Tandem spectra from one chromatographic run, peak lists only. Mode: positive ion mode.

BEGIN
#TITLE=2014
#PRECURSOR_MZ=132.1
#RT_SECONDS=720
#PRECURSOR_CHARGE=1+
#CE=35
peak_mz|Relative intensity
86.0|1.00
87.1|0.08
END

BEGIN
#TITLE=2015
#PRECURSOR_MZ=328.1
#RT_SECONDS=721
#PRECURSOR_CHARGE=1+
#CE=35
peak_mz|Relative intensity
166.1|0.48
249.0|0.07
275.0|0.06
293.0|0.46
310.3|0.16
311.0|1.00
END

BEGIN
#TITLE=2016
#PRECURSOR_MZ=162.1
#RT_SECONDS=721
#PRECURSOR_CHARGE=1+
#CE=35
peak_mz|Relative intensity
142.1|1.00
144.0|0.02
END

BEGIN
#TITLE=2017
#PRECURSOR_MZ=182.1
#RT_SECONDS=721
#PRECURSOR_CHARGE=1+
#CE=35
peak_mz|Relative intensity
136.0|0.25
140.9|0.03
165.0|1.00
END

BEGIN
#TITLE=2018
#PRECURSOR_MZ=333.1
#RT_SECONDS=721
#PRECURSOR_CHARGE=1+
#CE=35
peak_mz|Relative intensity
227.2|0.03
247.1|0.05
271.2|0.05
289.1|1.00
END

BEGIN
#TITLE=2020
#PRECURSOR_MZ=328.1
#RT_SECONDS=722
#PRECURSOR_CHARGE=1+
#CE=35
peak_mz|Relative intensity
166.1|0.23
249.1|0.04
275.2|0.04
293.0|0.38
309.5|0.02
310.9|1.00
END

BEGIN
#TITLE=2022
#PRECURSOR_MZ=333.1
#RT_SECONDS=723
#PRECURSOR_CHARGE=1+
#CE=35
peak_mz|Relative intensity
247.2|0.06
271.1|0.06
289.2|1.00
END

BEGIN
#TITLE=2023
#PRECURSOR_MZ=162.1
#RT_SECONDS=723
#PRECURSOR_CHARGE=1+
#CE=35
peak_mz|Relative intensity
142.1|1.00
144.1|0.03
END

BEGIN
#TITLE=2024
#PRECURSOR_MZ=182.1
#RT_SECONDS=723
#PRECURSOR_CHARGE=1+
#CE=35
peak_mz|Relative intensity
136.1|0.26
141.1|0.04
159.0|0.02
164.2|0.05
165.1|1.00
END

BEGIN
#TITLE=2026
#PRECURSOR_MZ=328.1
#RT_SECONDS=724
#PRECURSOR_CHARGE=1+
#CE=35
peak_mz|Relative intensity
166.1|0.19
249.0|0.03
275.1|0.05
293.0|0.38
310.9|1.00
END

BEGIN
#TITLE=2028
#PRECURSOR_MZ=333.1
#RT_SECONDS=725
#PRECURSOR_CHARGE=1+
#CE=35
peak_mz|Relative intensity
227.2|0.02
247.2|0.06
271.2|0.06
289.2|1.00
END

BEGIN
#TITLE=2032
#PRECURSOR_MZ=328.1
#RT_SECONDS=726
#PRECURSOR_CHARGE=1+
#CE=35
peak_mz|Relative intensity
166.1|0.22
249.1|0.02
275.1|0.05
293.0|0.36
310.9|1.00
END

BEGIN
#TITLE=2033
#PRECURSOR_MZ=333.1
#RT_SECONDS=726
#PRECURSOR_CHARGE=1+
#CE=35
peak_mz|Relative intensity
170.1|0.03
227.2|0.02
247.2|0.05
271.1|0.05
289.1|1.00
END

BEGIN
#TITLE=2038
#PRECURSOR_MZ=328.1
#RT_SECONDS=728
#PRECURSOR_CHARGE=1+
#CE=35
peak_mz|Relative intensity
166.1|0.30
249.1|0.04
275.2|0.05
293.0|0.37
310.9|1.00
END

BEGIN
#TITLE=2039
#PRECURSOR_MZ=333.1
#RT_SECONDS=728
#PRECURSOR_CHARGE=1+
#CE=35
peak_mz|Relative intensity
152.1|0.05
170.1|0.07
227.1|0.02
247.1|0.05
271.2|0.05
289.1|1.00
END

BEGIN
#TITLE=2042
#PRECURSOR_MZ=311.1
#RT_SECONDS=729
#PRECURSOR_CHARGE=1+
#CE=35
peak_mz|Relative intensity
247.2|0.03
265.1|0.03
275.1|0.18
292.9|1.00
294.2|0.03
END

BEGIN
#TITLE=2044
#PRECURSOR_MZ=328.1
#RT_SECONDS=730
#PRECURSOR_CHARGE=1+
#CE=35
peak_mz|Relative intensity
166.1|0.26
249.0|0.02
275.1|0.05
292.9|0.35
310.9|1.00
END

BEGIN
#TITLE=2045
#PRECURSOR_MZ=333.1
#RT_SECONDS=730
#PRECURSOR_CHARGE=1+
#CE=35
peak_mz|Relative intensity
152.1|0.05
170.1|0.07
247.1|0.06
271.1|0.05
289.2|1.00
END

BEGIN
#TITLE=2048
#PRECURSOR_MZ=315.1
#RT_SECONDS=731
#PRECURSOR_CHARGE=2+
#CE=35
peak_mz|Relative intensity
130.1|0.94
131.1|0.05
240.8|0.07
241.7|0.15
249.9|0.21
250.6|0.56
274.6|0.09
276.8|0.15
282.9|0.13
283.7|0.29
297.4|0.07
306.1|0.52
306.8|0.37
369.2|0.29
370.2|0.15
371.2|1.00
411.2|0.05
498.2|0.14
499.4|0.21
500.2|0.62
540.4|0.06
552.2|0.05
END

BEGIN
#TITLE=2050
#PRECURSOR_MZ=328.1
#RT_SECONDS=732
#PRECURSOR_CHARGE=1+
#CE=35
peak_mz|Relative intensity
166.2|0.16
275.1|0.05
293.0|0.36
310.9|1.00
END

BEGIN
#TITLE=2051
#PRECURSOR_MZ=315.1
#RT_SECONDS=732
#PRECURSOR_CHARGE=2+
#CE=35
peak_mz|Relative intensity
130.1|1.00
131.0|0.05
240.8|0.06
241.7|0.14
249.9|0.27
250.6|0.52
276.7|0.12
277.6|0.04
282.8|0.15
283.7|0.24
297.3|0.05
305.9|0.46
306.7|0.40
369.2|0.45
370.5|0.22
371.2|0.76
411.2|0.07
423.1|0.06
498.2|0.26
499.4|0.18
500.2|0.54
540.3|0.06
END

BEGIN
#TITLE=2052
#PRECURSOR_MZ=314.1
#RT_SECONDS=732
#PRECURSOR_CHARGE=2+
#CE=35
peak_mz|Relative intensity
130.0|0.79
152.1|0.04
231.2|0.03
240.7|0.14
249.7|0.60
269.7|0.05
273.6|0.07
276.7|0.12
282.7|0.29
296.4|0.04
305.6|0.67
306.3|0.05
322.2|0.03
369.2|1.00
370.2|0.03
409.3|0.07
423.2|0.05
480.2|0.03
498.2|0.74
499.3|0.03
538.2|0.08
552.3|0.05
END

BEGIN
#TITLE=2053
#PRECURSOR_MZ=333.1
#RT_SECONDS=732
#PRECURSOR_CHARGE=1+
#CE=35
peak_mz|Relative intensity
170.1|0.03
227.1|0.02
247.1|0.05
268.7|0.03
271.1|0.05
289.2|1.00
314.2|0.02
END

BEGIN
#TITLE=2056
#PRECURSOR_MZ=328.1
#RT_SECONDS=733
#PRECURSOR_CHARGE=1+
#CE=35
peak_mz|Relative intensity
166.2|0.14
275.2|0.06
293.0|0.42
310.3|0.12
310.9|1.00
END

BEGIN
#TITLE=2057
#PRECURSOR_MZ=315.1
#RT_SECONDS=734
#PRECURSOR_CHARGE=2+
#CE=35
peak_mz|Relative intensity
130.0|1.00
131.0|0.07
241.0|0.09
241.7|0.10
249.9|0.27
250.6|0.46
274.0|0.05
276.8|0.18
282.9|0.15
283.7|0.23
297.3|0.05
305.9|0.40
306.8|0.48
369.2|0.32
370.3|0.18
371.1|0.85
411.2|0.10
498.2|0.17
499.2|0.14
500.2|0.64
540.3|0.08
552.2|0.05
END

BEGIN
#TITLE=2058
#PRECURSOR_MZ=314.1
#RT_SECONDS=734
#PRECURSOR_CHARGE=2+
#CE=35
peak_mz|Relative intensity
130.0|0.81
152.1|0.04
231.2|0.04
240.6|0.10
249.7|0.55
269.5|0.03
273.6|0.07
276.6|0.13
282.6|0.23
296.3|0.05
297.1|0.03
305.5|0.66
306.2|0.07
322.3|0.03
369.2|1.00
370.2|0.06
409.1|0.07
423.3|0.04
498.2|0.66
499.2|0.06
538.3|0.08
552.3|0.05
END

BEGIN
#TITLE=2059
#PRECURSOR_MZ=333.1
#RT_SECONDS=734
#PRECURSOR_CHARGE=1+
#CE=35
peak_mz|Relative intensity
227.1|0.02
247.1|0.06
268.7|0.02
271.1|0.06
289.1|1.00
END

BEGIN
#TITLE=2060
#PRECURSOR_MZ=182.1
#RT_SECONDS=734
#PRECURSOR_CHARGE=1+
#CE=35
peak_mz|Relative intensity
136.1|0.27
165.0|1.00
END

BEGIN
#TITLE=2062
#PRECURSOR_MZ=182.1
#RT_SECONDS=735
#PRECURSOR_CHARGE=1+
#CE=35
peak_mz|Relative intensity
136.1|0.27
137.1|0.02
142.0|0.03
158.1|0.03
165.0|1.00
166.1|0.09
END

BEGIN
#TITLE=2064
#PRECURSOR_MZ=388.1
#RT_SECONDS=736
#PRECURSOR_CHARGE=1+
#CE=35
peak_mz|Relative intensity
122.1|0.06
140.2|0.02
302.3|0.05
344.3|1.00
END

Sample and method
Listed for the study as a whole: Medicago truncatula, blank sample
Mass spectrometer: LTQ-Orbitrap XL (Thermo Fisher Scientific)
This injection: tissue: shoot; cultivar: Jemalong A17; organism: Medicago truncatula; treatment: 18O-labeled
Data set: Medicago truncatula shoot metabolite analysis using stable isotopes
